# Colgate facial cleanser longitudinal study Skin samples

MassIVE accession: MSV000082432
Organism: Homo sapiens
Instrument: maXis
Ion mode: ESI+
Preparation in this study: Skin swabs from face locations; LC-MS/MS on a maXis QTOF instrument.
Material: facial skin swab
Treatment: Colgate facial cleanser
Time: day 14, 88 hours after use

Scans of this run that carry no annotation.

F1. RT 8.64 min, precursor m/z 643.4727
strong (>30%): 643.4719
medium (5-30%): 641.4870 151.1106 186.1124 213.1449 215.1493 99.0814 307.2247 313.2663 293.1519
weak (<5%): 196.1033 640.8872 179.1098 640.5316 288.1417 141.0883 209.0877 416.1766 251.1842 197.0901 227.1913 347.2131 173.1272 191.1746 625.5119 640.4417 641.5447 149.0931 237.0828 355.2971 217.1382 245.1043 273.1494 203.1518 325.1604 525.4964

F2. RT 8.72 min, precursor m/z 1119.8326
strong (>30%): 173.1530 231.1970 249.2031
medium (5-30%): 289.2340 115.1132 1119.8284 116.1138 117.0912 191.1658 307.2485 423.3304 232.1993 175.1298 347.2831 405.3163 407.3072 250.2038 365.2844 348.2836 291.2098 235.1889 308.2496 349.2656
weak (<5%): 309.2233 465.3306 247.1896 305.2281 157.1211 177.1466 661.4644 424.3377 597.4483 481.3797 221.1512 348.2512 195.0956

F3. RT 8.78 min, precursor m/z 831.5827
strong (>30%): 831.5804
weak (<5%): 227.2005 829.5892 632.4050 631.4045 828.5118 828.6201 335.1947 230.1370 363.2372 370.2756 527.3646 453.2695 227.1402 403.2286 345.2247 398.8455 631.4703 813.5361 185.1303 507.3805 377.2198 575.3198 807.9897 293.2140 393.3533 189.0873 204.1307 351.2103 445.3336 274.1117 511.3571 173.1150 217.1708 277.1815 691.4667

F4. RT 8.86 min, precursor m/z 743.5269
strong (>30%): 743.5228
medium (5-30%): 87.0406 741.5439
weak (<5%): 203.1219 277.1469 153.0890 607.4109 740.5016 228.2042 591.3738 490.3436 603.4227 448.3170 741.5062 153.0682 133.0856 573.4127 452.3134 543.3487 267.8701 157.1151 233.1805 145.0907 499.3628 689.4578 247.1705 680.4568 163.1500 219.1417 295.1097 127.1081 727.5336 503.3963 411.3598 739.4555 339.2449

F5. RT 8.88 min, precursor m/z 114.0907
strong (>30%): 114.0910
medium (5-30%): 113.0620
weak (<5%): 114.1631

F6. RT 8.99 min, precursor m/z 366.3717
strong (>30%): 106.0765 169.1021 159.1123 299.2724 332.3405 135.1173 87.0431 145.1003 282.2838 339.2309 99.0445 181.1276 239.2003 231.0390 240.2383 265.2146 349.3486 197.0858 185.1342 214.1652 332.1902

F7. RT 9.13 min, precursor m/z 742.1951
strong (>30%): 299.0606 503.1075 300.0605 429.0880 355.0659 239.0946 225.0400
medium (5-30%): 505.0884 504.1067 431.0778 326.9647 240.0918 324.9897 430.0858 281.0564 269.9845 541.4216 356.0744 117.0932 432.0773 283.0402 332.1821 505.1255 459.2750 482.3484 203.1221 503.1518 363.0210 268.9689 103.0774 167.0518 183.2043 425.3057 161.1174 285.0047 268.9951

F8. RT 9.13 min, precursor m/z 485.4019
strong (>30%): 271.1734 485.4006
medium (5-30%): 179.1099 189.1657 199.1929 158.1216 272.1826 483.4064 273.1621 193.1921 253.1543 483.5006 103.0343 131.1051 91.0589 125.0864 137.0886
weak (<5%): 289.1840 407.3390 467.2584

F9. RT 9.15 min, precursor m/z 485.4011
strong (>30%): 271.1715 272.1751 485.3953
medium (5-30%): 189.1633 253.1613 175.1314 124.0864 291.1985 290.2753 187.1436 234.1784 91.0567 217.1614
weak (<5%): 273.1672 133.1069 188.1017 301.3236 323.2646 286.1679 99.0388 227.2044 328.2939 469.3115 254.1596 283.2392 287.2802 467.4305 95.0822 327.1872 483.2073 179.0957 480.7802 483.3607 289.1790 161.0906

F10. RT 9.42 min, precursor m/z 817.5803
strong (>30%): 817.5796
medium (5-30%): 813.6481 349.2619 309.2770 815.6537 235.1889 355.0659 356.0727 357.0677 101.0561 245.1608 814.6182 219.2117 378.2256 310.2791 87.0829 149.0719 309.2258 406.1913 539.3457 531.3077 567.3024 378.2677 785.5869 255.1519 551.4869 412.3544 131.0765 234.1755 355.2432 653.4530 600.4722 735.5402 465.4208 299.1288 505.4304

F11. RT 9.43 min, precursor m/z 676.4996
strong (>30%): 173.1534 117.0908 175.1320 115.1110 233.1741 291.2167
medium (5-30%): 231.1959 234.1779 174.1557 115.0751 349.2589 176.1337 407.3025 292.2193 465.3398 101.0951 118.0924 99.0822 116.1157
weak (<5%): 523.3876 231.1590 581.4196 159.1383 232.1983 425.3099 350.2630 289.2477 157.1214 309.2236 408.3011 135.1020 466.3552 173.1221 331.2442 293.2220 116.0792

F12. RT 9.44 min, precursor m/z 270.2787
strong (>30%): 151.1109 251.1973 252.2024 253.2456 251.1245 137.0900 230.1398 217.1286

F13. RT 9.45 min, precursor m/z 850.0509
strong (>30%): 808.0026 850.0497
medium (5-30%): 809.0085 175.1352 675.9882 543.9572 319.9354 563.9660 227.9299 87.0518
weak (<5%): 233.1778 248.9137 389.9678 437.3221 299.9266 510.3549 115.0722 847.6434 387.3294 269.2484 299.1538 234.1754 157.1167 381.2154 131.0692 407.2975 115.1130 236.9602 389.2679 391.9427 441.9891 447.3286 847.5895 117.0903 289.2489 314.2126

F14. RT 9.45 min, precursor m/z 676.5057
strong (>30%): 173.1535 117.0905 175.1320 115.1113 233.1742
medium (5-30%): 291.2160 231.1953 349.2568 115.0753 174.1560 407.2996 176.1349 101.0955 159.1370 292.2157 234.1749 465.3425
weak (<5%): 118.0935 289.2377 232.1981 116.1151 99.0815 231.1570 249.2055 157.1207 251.1824 177.1419 309.2284 639.4786 350.2595 313.3099 347.2751 173.1188 135.1003 408.3072 483.3458

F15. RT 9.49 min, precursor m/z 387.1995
strong (>30%): 385.2885 385.1833 339.3443 213.1549 279.2258 332.2643
medium (5-30%): 100.0723

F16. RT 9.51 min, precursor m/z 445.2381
strong (>30%): 445.2365
medium (5-30%): 169.0996 299.1833 443.2575 365.3220 443.3261 428.3187 246.1968 324.9955 355.0700 329.1547
weak (<5%): 427.2140 236.3008 443.3629 198.1347

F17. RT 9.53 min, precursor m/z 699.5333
strong (>30%): 699.5358 173.1547
medium (5-30%): 697.0255 245.1387 697.5327 115.1153 166.1249 192.1818 297.2245 117.0887 174.1610 219.1353 696.9860 371.2383 369.2632 619.4316 292.2253 91.0534 525.2164 252.2737 157.1189 330.2505 696.6351 115.0757 119.0952 228.2023 233.1649 256.1672 369.3050 161.1405 201.1702 101.0889 269.1867 339.2752 445.2616 680.6407

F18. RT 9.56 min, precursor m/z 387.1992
strong (>30%): 387.1984
medium (5-30%): 165.1267 367.3358 101.0615 280.0855 385.2621 385.3029 327.9037 341.1935 385.2138

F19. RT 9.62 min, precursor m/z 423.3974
strong (>30%): 423.3944 135.1198 173.1305 299.2673 87.0402 201.1544 109.0999 199.0112 396.7010 237.0499 133.1023 151.1431 173.1545 280.1058 324.3228 95.0886 98.1024 217.1942 241.1581 285.2553 347.2915 175.1469 191.1790 219.2130
medium (5-30%): 196.0715 285.0919

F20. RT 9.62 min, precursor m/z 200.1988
strong (>30%): 200.2016
medium (5-30%): 125.1991

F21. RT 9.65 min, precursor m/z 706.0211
strong (>30%): 173.1528 117.0906 175.1323 115.1111 233.1744
medium (5-30%): 231.1947 291.2155 115.0754 349.2560 407.2994 176.1372 174.1557 465.3388 118.0940 289.2367 157.1207
weak (<5%): 234.1765 159.1384 116.1148 101.0947 425.3103 350.2599 99.0802 523.3881 231.1607 173.1145 292.2205 367.2670 273.2057 215.1634 87.0434 251.1848 408.3070 309.2289 191.1647 232.1896

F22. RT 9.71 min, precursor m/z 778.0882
strong (>30%): 693.9894 778.0898 173.1537 736.0246
medium (5-30%): 561.9661 117.0898 409.9496 199.1401 245.0024 133.0824 87.0438 115.1101 640.4614 207.1035 694.9905 369.9377 445.2994 159.1355 349.2484 429.3168 676.9764 173.1100 215.1777 157.1164 298.9377 477.9416 228.1982 368.2917 414.2893 356.9488 317.9341 292.2338 439.2101 461.1965 175.1455 307.9716

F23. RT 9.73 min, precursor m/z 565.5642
strong (>30%): 310.3075 282.2806 283.2799
medium (5-30%): 309.3227 327.3351 281.2960 299.3043 328.3396 381.2914 228.2103 166.1028 309.2612 311.3359 165.1225 547.5441 302.3085 335.2582 532.5219
weak (<5%): 278.2848 527.2733 284.2793 300.3027 313.0623 413.2421 419.3562 225.0786 560.8820 563.2368 562.4546 328.2347 563.3182 311.3120 312.0224 285.8125 271.3240 326.3501

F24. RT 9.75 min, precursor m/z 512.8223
strong (>30%): 271.1784 510.4996 207.1708 144.9347
medium (5-30%): 217.1968 509.5018 306.2675 299.2123 487.8172 256.2527 271.2710 254.1686 282.2822 253.2670 400.1643 277.2099 495.3912 273.1782 95.0664 121.1010 272.1861 133.0988 99.0456 253.1655 287.2388 437.2387 493.4504 181.9439 393.1277 459.1299 284.2882 209.2412 498.4851 277.7240

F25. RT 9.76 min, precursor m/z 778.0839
strong (>30%): 693.9901 736.0283 173.1530
medium (5-30%): 117.0905 776.5627 291.2171 127.1142 102.0633 227.1962 775.5845 561.9689 192.1805 157.1189 345.2352 185.1517 407.2966 271.1342 317.1913 429.0961 439.9859 265.0868 311.2148 315.0973 371.1864 694.9977 199.1784 267.2333 737.5056 215.1747 255.2328 347.2341 379.2932 201.1607 349.2531 473.3066 107.0867

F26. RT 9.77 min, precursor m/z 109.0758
strong (>30%): 109.0767
medium (5-30%): 108.0530
weak (<5%): 109.4465

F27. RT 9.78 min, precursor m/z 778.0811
strong (>30%): 693.9891 775.5649 778.0897 736.0413 694.9928 541.9647
medium (5-30%): 449.9747 107.0822 271.7008 175.1386 173.9905 776.5742 303.0540 268.2343 115.1114 249.2082 313.1705 255.1170 755.0017 160.1384 507.3936 219.0961 297.2648 526.3781 574.3590 737.0317 232.1630 467.9597 317.9338 245.9324 233.1650 284.0381 357.9481 227.1633 429.9669 565.4867

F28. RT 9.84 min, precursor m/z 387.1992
strong (>30%): 387.2001
medium (5-30%): 123.0410 255.1179 97.0626 195.1015 346.1790 197.1534 99.0808 327.1471 328.9936 385.2602 292.2057 327.0619 195.1191
weak (<5%): 178.1786 372.1015 179.0810

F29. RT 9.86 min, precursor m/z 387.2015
strong (>30%): 387.1966
medium (5-30%): 87.0525 137.0953 385.2512 119.0849 385.2856 328.0742 343.1969 385.6747
weak (<5%): 383.1665

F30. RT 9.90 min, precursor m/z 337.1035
strong (>30%): 337.1055
medium (5-30%): 97.1015 335.2113 207.1419 335.0958 209.1848 128.1080 268.9715 320.1827 321.3200 169.0975 320.2900 247.1364

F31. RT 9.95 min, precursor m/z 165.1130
strong (>30%): 142.9665 125.0830 148.0846 141.9816 155.9758 123.9565

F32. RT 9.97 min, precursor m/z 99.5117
strong (>30%): 96.0104 90.9461 98.0089
